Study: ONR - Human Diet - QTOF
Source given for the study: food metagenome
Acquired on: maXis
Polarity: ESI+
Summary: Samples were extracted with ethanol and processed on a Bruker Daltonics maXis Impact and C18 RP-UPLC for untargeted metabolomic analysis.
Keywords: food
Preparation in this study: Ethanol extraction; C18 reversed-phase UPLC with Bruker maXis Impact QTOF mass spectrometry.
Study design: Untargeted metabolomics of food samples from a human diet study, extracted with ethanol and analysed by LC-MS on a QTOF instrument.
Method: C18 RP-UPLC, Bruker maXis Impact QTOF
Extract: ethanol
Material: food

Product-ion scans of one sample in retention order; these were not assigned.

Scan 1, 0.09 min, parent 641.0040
M/Z, Relative intensity
602.0188, 10000

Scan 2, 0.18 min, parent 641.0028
M/Z, Relative intensity
602.0213, 10000

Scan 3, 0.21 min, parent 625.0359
M/Z, Relative intensity
623.0313, 1741
622.0289, 10000
558.0151, 401
547.1973, 354
540.0053, 1229
477.9889, 492
475.9948, 308
455.9873, 253
393.9714, 291
301.0684, 259
285.0937, 1411
271.0768, 261

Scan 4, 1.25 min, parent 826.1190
M/Z, Relative intensity
644.0107, 224
623.0306, 1543
622.0281, 10000
205.0970, 1399
203.1391, 582
203.0518, 532
189.0748, 227
188.0699, 3250

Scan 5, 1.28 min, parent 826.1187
M/Z, Relative intensity
644.0154, 237
624.0389, 245
623.0323, 1514
622.0291, 10000
206.0979, 222
205.0970, 1131
203.1397, 362
203.0527, 461
189.0736, 526
188.0703, 3423
146.0593, 258

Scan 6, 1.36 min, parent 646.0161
M/Z, Relative intensity
644.0121, 10000
622.0350, 409
249.0630, 1282
135.0038, 474

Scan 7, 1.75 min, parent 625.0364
M/Z, Relative intensity
623.0312, 1758
622.0288, 10000
558.0172, 342
540.0059, 1072
477.9890, 392
475.9930, 231
393.9706, 225

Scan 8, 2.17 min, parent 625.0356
M/Z, Relative intensity
623.0323, 1714
622.0287, 10000
558.0170, 347
540.0057, 1103
477.9890, 430
475.9940, 226
455.9890, 227
393.9706, 231

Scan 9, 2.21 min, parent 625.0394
M/Z, Relative intensity
623.0317, 1730
622.0286, 10000
558.0175, 378
540.0059, 1202
477.9895, 418
475.9938, 224
455.9889, 237
393.9710, 258

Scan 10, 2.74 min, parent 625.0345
M/Z, Relative intensity
623.0316, 1708
622.0289, 10000
558.0161, 311
540.0060, 1113
477.9883, 420
475.9939, 244
455.9882, 218
393.9705, 267

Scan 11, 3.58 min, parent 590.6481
M/Z, Relative intensity
528.2587, 7446
518.2849, 2429
485.2378, 4141
467.2318, 3669
457.2171, 4307
442.2192, 3242
417.2439, 2878
388.1823, 2158
387.2083, 2815
386.1837, 2617
385.6775, 8110
377.1694, 2598
329.1587, 2566
256.1301, 3953
246.1090, 2649
218.1497, 2554
200.1372, 3347
169.0961, 5078
141.1013, 5610
129.1015, 10000
86.0958, 5371
70.0657, 2335

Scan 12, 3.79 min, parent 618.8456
M/Z, Relative intensity
558.0164, 3137
541.0086, 997
540.0064, 10000
478.9862, 415
477.9891, 3999
475.9954, 1873
457.9837, 565
455.9884, 1770
415.9716, 1172
413.9769, 1384
413.2393, 859
411.9791, 404
393.9705, 2144
353.9566, 470
351.9579, 873
331.9534, 1218
291.9382, 432
290.9291, 482
289.9425, 844
287.9471, 420
269.9375, 406
125.9905, 436

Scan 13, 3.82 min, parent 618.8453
M/Z, Relative intensity
558.0169, 3142
541.0087, 825
540.0053, 10000
478.9839, 349
477.9887, 3521
475.9946, 1879
457.9828, 468
455.9871, 1880
415.9722, 1471
413.9773, 1084
411.9803, 350
395.9685, 363
393.9717, 1974
391.9735, 286
373.9632, 343
351.9588, 885
331.9531, 1042
329.9620, 412
292.9241, 282
289.9437, 616
269.9375, 291
125.9913, 304

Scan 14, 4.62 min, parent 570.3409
M/Z, Relative intensity
570.3403, 980
553.3412, 399
552.3268, 1028
534.3180, 532
513.2233, 430
452.2427, 439
360.1797, 386
243.1336, 341
216.1194, 408
201.1270, 452
185.0741, 598
184.0735, 10000
129.1020, 497
124.9987, 381
104.1085, 2766
86.0959, 576

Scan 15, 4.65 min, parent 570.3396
M/Z, Relative intensity
570.3405, 1473
553.3325, 605
552.3304, 1117
547.3051, 224
535.3200, 362
534.3153, 603
516.3045, 318
452.2491, 351
413.2098, 423
412.2115, 691
351.1955, 348
258.1099, 229
186.0767, 329
185.0790, 514
184.0725, 10000
143.1202, 282
135.0058, 321
129.1010, 323
124.9980, 221
105.1125, 525
104.1065, 3210
86.0972, 503

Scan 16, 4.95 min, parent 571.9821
M/Z, Relative intensity
571.9809, 10000
570.3028, 1486
569.9744, 1429
336.1472, 549
177.1106, 620
166.0873, 732
155.0801, 598
133.0870, 852
129.1030, 1085
84.0811, 782

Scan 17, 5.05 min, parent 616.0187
M/Z, Relative intensity
558.0247, 3037
555.2368, 1605
540.0087, 10000
477.9958, 3984
475.9939, 1644
455.9916, 1992
415.9670, 3132
413.9844, 3191
393.9673, 2147
353.9538, 2186
351.9590, 1818
332.9330, 1586
331.9597, 4062
311.9478, 1605
308.9415, 1664
208.9680, 1528
184.0743, 6479

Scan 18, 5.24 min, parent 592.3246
M/Z, Relative intensity
592.3265, 1660
576.3266, 698
574.3073, 634
497.2703, 786
185.0735, 634
184.0737, 10000
169.1007, 452
104.1058, 2563

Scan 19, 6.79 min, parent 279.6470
M/Z, Relative intensity
257.1033, 728
240.1003, 3235
228.9798, 924
216.9783, 988
198.9671, 1859
184.0739, 10000
181.0261, 1672
180.9571, 1376
172.9517, 775
166.0623, 1572
162.9462, 1885
154.9396, 2103
136.9310, 3499
135.9238, 680
131.0009, 865
124.9993, 6929
118.9209, 2103
112.9936, 1487
110.9749, 770
104.1079, 3918
98.9848, 903
86.0961, 3628

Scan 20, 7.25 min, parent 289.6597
M/Z, Relative intensity
274.0115, 1707
256.0027, 10000
252.9562, 4670
240.0962, 2800
240.0067, 2156
237.9916, 9790
214.9392, 2949
206.9278, 1917
196.9303, 4387
188.9218, 2410
185.0804, 1841
184.0722, 7275
181.0258, 1721
180.9617, 1721
178.9185, 2321
172.9500, 1781
170.9110, 2306
162.9467, 1946
136.9299, 1812
125.0000, 4851
112.9920, 3232
104.1067, 4775

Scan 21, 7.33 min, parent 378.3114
M/Z, Relative intensity
378.3112, 10000
361.3041, 1538
360.3027, 8320
337.2138, 696
334.2831, 901
332.3037, 974
184.0744, 2190
182.1032, 747
169.0942, 652
121.1011, 835
114.0652, 6797
81.0684, 645

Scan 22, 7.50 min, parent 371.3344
M/Z, Relative intensity
326.3326, 273
325.3296, 2915
324.3258, 10000
306.3149, 771
296.3304, 219
282.2794, 441
268.2642, 493
257.2665, 290
256.2637, 1138
240.2680, 217
86.0970, 285

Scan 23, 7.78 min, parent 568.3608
M/Z, Relative intensity
342.3072, 2502
341.3058, 10000
310.3209, 206
241.1310, 201
184.0731, 1718
125.1333, 281
109.1027, 262
95.0878, 250

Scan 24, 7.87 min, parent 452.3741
M/Z, Relative intensity
452.3742, 3838
432.3246, 536
407.3635, 1028
388.2636, 550
294.3149, 422
188.1022, 839
185.0760, 725
184.0731, 10000
144.0989, 498
139.1097, 374
135.1162, 460
124.9995, 1005
114.0664, 1000
93.0715, 754
85.0274, 1886

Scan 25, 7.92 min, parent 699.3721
M/Z, Relative intensity
697.4456, 232
665.4727, 252
664.4590, 409
550.3415, 271
441.3441, 467
440.3452, 3140
439.3428, 10000
395.3154, 609
342.3055, 274
341.3060, 612
268.2711, 232
267.2705, 619
184.0728, 6108
173.0786, 426
146.9841, 249
124.9968, 240
109.1039, 357
99.0441, 573
97.1034, 281
95.0840, 294
83.0861, 404

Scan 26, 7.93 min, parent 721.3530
M/Z, Relative intensity
721.3496, 5962
718.4503, 654
539.3981, 870
479.3304, 768
463.3363, 1062
462.3246, 1212
461.3231, 3755
443.2509, 630
439.3348, 1344
341.3040, 1014
284.0215, 960
283.0192, 9141
265.0087, 612
185.0808, 768
184.0728, 10000
146.9822, 1031
109.0639, 462

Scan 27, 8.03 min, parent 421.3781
M/Z, Relative intensity
421.3784, 10000
419.3629, 312
419.2598, 164
373.3288, 248
372.3237, 273
347.3074, 166
334.2944, 181
333.2927, 510
321.3357, 246
307.3110, 936
307.1491, 164
305.2959, 177
184.0711, 1349
114.0654, 175

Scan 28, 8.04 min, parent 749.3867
M/Z, Relative intensity
749.3872, 1337
747.4714, 286
747.3704, 220
746.4512, 252
507.3631, 243
490.3618, 446
489.3570, 1996
341.3058, 927
283.0188, 3635
203.0489, 256
185.0782, 511
184.0739, 10000

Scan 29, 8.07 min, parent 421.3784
M/Z, Relative intensity
421.3784, 10000
419.3648, 538
419.3230, 486
419.2552, 883
387.2085, 892
370.1969, 338
369.1944, 2288
352.1843, 383
351.1837, 1840
334.1809, 387
333.1780, 754
308.3094, 387
307.3112, 1372
287.1190, 596
269.1075, 1334
259.1194, 474
251.0957, 1692
241.1104, 586
184.0727, 2040
163.0135, 1350
125.0031, 515
86.0960, 612

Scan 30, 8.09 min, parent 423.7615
M/Z, Relative intensity
421.3772, 9233
419.2546, 3074
388.2101, 2585
387.2036, 7676
370.1985, 2052
369.1960, 7998
352.1860, 1730
351.1832, 10000
333.1752, 4131
307.3138, 3013
287.1157, 2113
269.1062, 3555
251.0964, 2830
247.0827, 2358
229.0735, 5049
211.0638, 2035
184.0716, 5146
181.0274, 2070
166.0652, 1545
163.0147, 4785
125.0011, 1337
86.0962, 3354

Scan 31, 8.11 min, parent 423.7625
M/Z, Relative intensity
421.3825, 7563
419.2572, 3008
388.2100, 1901
387.2081, 9268
370.1956, 1998
369.1937, 10000
352.1850, 2900
351.1822, 8613
334.1774, 1375
333.1717, 5640
307.3119, 2191
287.1184, 1965
251.0932, 2964
247.0857, 7788
229.0733, 8433
211.0646, 4136
184.0732, 9067
166.0623, 3630
163.0142, 5542
124.9991, 5283
121.0635, 1428
86.0958, 3533

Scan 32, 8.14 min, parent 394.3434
M/Z, Relative intensity
394.3430, 6982
364.3192, 343
363.3201, 2319
362.3181, 10000
360.3021, 645
352.3593, 781
348.3055, 235
336.3008, 773
334.3226, 363
305.2930, 205
292.2801, 287
291.2794, 1462
281.2857, 325
184.0746, 629
124.0868, 293
114.0651, 1228
111.1169, 266
109.1009, 310
97.1011, 289
95.0856, 643
81.0691, 399
71.0486, 304

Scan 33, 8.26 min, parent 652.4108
M/Z, Relative intensity
652.4066, 382
650.4300, 491
649.4428, 523
511.3977, 2333
469.3799, 582
468.3763, 1283
467.3714, 3633
462.3308, 346
354.3006, 373
341.3105, 577
267.2636, 355
214.1071, 496
201.1135, 546
184.0738, 10000
171.1013, 428
165.0904, 378
127.0743, 696
109.0994, 473
107.0853, 596
95.0890, 346

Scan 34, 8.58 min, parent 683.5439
M/Z, Relative intensity
681.4136, 570
627.3654, 535
623.3701, 420
503.3704, 780
496.4078, 2180
495.4034, 4504
355.2743, 785
354.2707, 2715
353.2656, 10000
341.3107, 480
229.1457, 460
184.0720, 7402
155.1071, 640

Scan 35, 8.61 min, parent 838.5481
M/Z, Relative intensity
838.5590, 674
836.6760, 685
836.5589, 369
835.6620, 642
835.5807, 450
785.4981, 485
779.4813, 431
777.5966, 812
776.5902, 1238
661.4951, 866
653.6038, 640
652.6003, 1301
635.5272, 536
618.5172, 619
617.5143, 1351
536.4359, 1048
535.4352, 2396
341.3048, 654
277.2166, 342
185.0760, 616
184.0728, 10000
146.9799, 436

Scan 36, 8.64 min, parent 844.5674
M/Z, Relative intensity
844.5695, 5195
842.5833, 392
842.5367, 266
841.5865, 251
787.5001, 619
786.4954, 2146
785.4941, 5239
663.5119, 527
662.5050, 2446
661.5021, 5713
659.6014, 327
341.3045, 311
185.0766, 478
184.0734, 10000
86.0966, 485

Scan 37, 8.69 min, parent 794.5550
M/Z, Relative intensity
792.5781, 337
774.5699, 562
758.5300, 314
636.5357, 486
635.5276, 1980
618.5203, 1115
618.4101, 395
617.5137, 2397
606.5563, 291
599.5112, 332
536.4451, 309
535.4386, 899
497.4042, 460
496.4048, 1896
495.4035, 5151
351.2451, 321
341.3045, 807
277.2171, 693
185.0770, 737
184.0732, 10000
155.1077, 303
109.1004, 378

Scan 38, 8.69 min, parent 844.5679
M/Z, Relative intensity
844.5681, 4888
842.5845, 403
787.4996, 467
786.4971, 2167
785.4938, 5444
663.5059, 561
662.5026, 2316
661.5001, 6108
185.0762, 462
184.0730, 10000
146.9814, 210
125.0001, 252
86.0970, 440

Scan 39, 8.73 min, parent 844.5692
M/Z, Relative intensity
844.5705, 1400
842.5802, 299
841.5740, 202
786.4975, 934
785.4951, 1810
663.5084, 255
662.5059, 509
661.5021, 1387
659.6028, 245
185.0781, 527
184.0730, 10000
125.0000, 265

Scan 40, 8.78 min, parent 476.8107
M/Z, Relative intensity
446.3687, 481
307.1147, 531
251.0449, 901
235.9543, 508
185.0764, 962
184.0734, 10000
138.0470, 906
137.0461, 3306
135.0035, 591
125.0012, 768
86.0970, 1023

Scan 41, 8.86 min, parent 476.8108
M/Z, Relative intensity
363.1833, 803
307.1136, 545
278.2413, 447
211.0847, 751
184.0728, 10000
138.0491, 637
137.0465, 3591
125.0010, 1991
109.0994, 533
94.0390, 459
87.1021, 614

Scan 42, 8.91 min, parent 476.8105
M/Z, Relative intensity
475.3058, 405
380.3519, 1223
185.0782, 564
184.0736, 10000
137.0448, 2454
135.0016, 973
124.9997, 960
121.0681, 357

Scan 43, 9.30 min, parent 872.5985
M/Z, Relative intensity
872.5966, 4395
870.5875, 557
870.5322, 238
869.5710, 482
815.5276, 682
814.5240, 1897
813.5247, 4036
812.5550, 302
809.6392, 220
691.5323, 366
690.5377, 2285
689.5358, 3569
688.6361, 270
687.6208, 270
685.6041, 257
341.3063, 354
185.0772, 688
184.0730, 10000
146.9814, 286
124.9953, 238
114.0657, 286
86.0978, 777

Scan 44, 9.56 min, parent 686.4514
M/Z, Relative intensity
686.4507, 10000
683.4339, 314
383.2135, 285
353.2325, 618
329.1547, 278
249.1038, 314
184.8855, 252
184.0741, 482
123.0407, 353
121.0611, 304

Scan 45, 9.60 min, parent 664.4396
M/Z, Relative intensity
664.4365, 10000
662.4962, 375
661.4731, 1015
311.2964, 2896
307.1432, 411
277.1385, 370
265.0936, 384
209.0792, 443
184.0725, 1550
181.0905, 375
163.0721, 380
136.0599, 562

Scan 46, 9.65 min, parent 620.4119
M/Z, Relative intensity
620.4089, 551
559.0204, 374
558.0169, 3213
541.0079, 1072
540.0048, 10000
477.9900, 3489
475.9945, 1914
457.9872, 579
455.9876, 1542
415.9716, 1296
413.9783, 1213
393.9698, 2061
373.9672, 377
353.9558, 500
351.9597, 785
333.9507, 305
331.9541, 1057
329.9569, 288
290.9276, 364
289.9436, 591
287.9468, 311
269.9366, 406

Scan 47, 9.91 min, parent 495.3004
M/Z, Relative intensity
495.2999, 10000
493.3452, 196
493.3074, 211
493.2404, 295
347.1817, 208
237.1086, 280
209.0764, 283
184.8898, 189
184.0730, 525
181.0832, 204
159.1168, 182
123.0430, 410

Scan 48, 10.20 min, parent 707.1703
M/Z, Relative intensity
707.1678, 10000
705.5242, 5610
705.3940, 628
673.4998, 1532
341.3033, 614
321.1449, 579
281.0501, 579
253.1056, 692
197.0819, 953
184.0719, 692

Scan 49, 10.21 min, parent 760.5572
M/Z, Relative intensity
740.5610, 516
617.5173, 240
603.5292, 358
602.5223, 1685
601.5208, 3613
577.5258, 201
341.3060, 206
317.2439, 351
261.2201, 267
185.0761, 648
184.0732, 10000

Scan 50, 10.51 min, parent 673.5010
M/Z, Relative intensity
673.5012, 10000
671.5587, 186
671.4859, 932
577.5184, 374
576.5089, 394
575.5040, 844
573.4825, 423
559.4142, 186
392.2537, 255
391.2461, 457
339.2806, 264
337.2446, 269
335.2210, 1274
317.2494, 223
266.2589, 264
263.2390, 330
223.0945, 294
184.0743, 1676
181.0831, 245
155.0086, 250
123.0414, 220

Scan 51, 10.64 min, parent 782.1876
M/Z, Relative intensity
782.1902, 6621
780.5204, 329
766.5732, 230
743.4653, 208
737.4752, 269
645.4897, 256
640.4959, 296
639.5017, 435
625.5213, 532
601.5203, 260
357.0658, 498
355.0695, 220
341.3047, 498
281.0532, 236
186.0780, 219
185.0759, 1091
184.0731, 10000
146.9809, 289

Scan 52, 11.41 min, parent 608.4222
M/Z, Relative intensity
608.4201, 10000
606.7161, 228
606.4190, 761
605.4974, 372
605.4274, 1539
547.2939, 339
423.2055, 281
309.1323, 307
307.1500, 237
295.1484, 266
283.2660, 342
283.1165, 272
279.1575, 378
249.1053, 266
237.1093, 252
217.1036, 290
209.0779, 319
195.1038, 424
167.0663, 287
153.0519, 313
137.0598, 354
123.0435, 398

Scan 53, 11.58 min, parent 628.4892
M/Z, Relative intensity
626.4008, 287
626.3177, 258
625.3915, 433
625.3171, 372
571.5043, 253
562.5093, 722
561.5029, 4475
560.5010, 10000
329.1563, 260
321.1288, 227
295.1545, 274
269.1332, 202
265.1343, 231
238.1100, 224
237.1062, 451
198.0804, 218
197.0756, 206
195.0988, 370
183.0615, 316
181.0852, 305
123.0411, 583

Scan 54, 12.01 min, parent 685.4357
M/Z, Relative intensity
685.4359, 10000

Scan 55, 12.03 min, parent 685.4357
M/Z, Relative intensity
685.4354, 10000

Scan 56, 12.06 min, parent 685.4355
M/Z, Relative intensity
685.4355, 10000

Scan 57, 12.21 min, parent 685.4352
M/Z, Relative intensity
685.4358, 9307
683.5747, 211
683.4537, 406
617.5042, 717
616.4976, 3958
615.4971, 10000
381.1903, 309
311.1460, 219
251.1243, 303
181.0824, 219

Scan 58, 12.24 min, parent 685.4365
M/Z, Relative intensity
685.4354, 10000
683.6177, 226
683.4229, 472
683.3484, 207
617.5006, 564
616.4982, 3208
615.4954, 6895
560.5172, 193
343.1696, 180
311.1484, 226
307.1567, 212
271.1541, 184
265.1411, 295
237.1136, 396
197.0798, 239
181.0842, 329
179.0683, 182
165.0485, 219
123.0372, 196
90.9774, 304

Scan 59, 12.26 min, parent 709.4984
M/Z, Relative intensity
707.4876, 433
707.4480, 393
707.3981, 302
707.3602, 278
706.4932, 234
687.1379, 206
643.5206, 1041
642.5133, 4233
641.5123, 10000
197.0770, 306
123.0386, 418
90.9763, 421

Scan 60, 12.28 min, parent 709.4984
M/Z, Relative intensity
707.4931, 357
707.4308, 278
687.4730, 366
687.1475, 248
643.5200, 1241
642.5128, 4680
641.5106, 10000
327.2227, 255
249.1100, 205
209.0815, 208
195.0985, 210
181.0848, 228
123.0398, 431
90.9761, 443

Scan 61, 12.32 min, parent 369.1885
M/Z, Relative intensity
369.1870, 5908
367.2031, 3457
367.1694, 3390
311.1901, 2819
309.1651, 5101
309.1267, 3422
307.1511, 2685
294.1385, 2718
237.1081, 10000
209.0780, 5035
183.0637, 4462
179.0654, 2584
123.0407, 6480

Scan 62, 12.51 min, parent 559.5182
M/Z, Relative intensity
559.5167, 10000
557.4854, 545
557.4329, 591
557.3507, 431
557.2936, 320
387.1926, 293
311.1478, 301
295.1501, 358
267.1140, 297
239.0886, 301
221.1167, 457
197.0765, 488
195.0974, 316
181.0804, 591
175.0315, 297
137.0565, 362
123.0428, 488

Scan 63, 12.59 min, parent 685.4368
M/Z, Relative intensity
685.4352, 10000
683.6235, 432
683.4392, 478
683.3765, 432
683.3384, 489
309.1758, 341
295.1505, 466
265.1240, 409
255.1212, 375
253.1028, 288
251.1223, 621
237.1089, 341
209.0787, 352
195.0997, 565
193.0806, 349
181.0847, 803
123.0402, 580
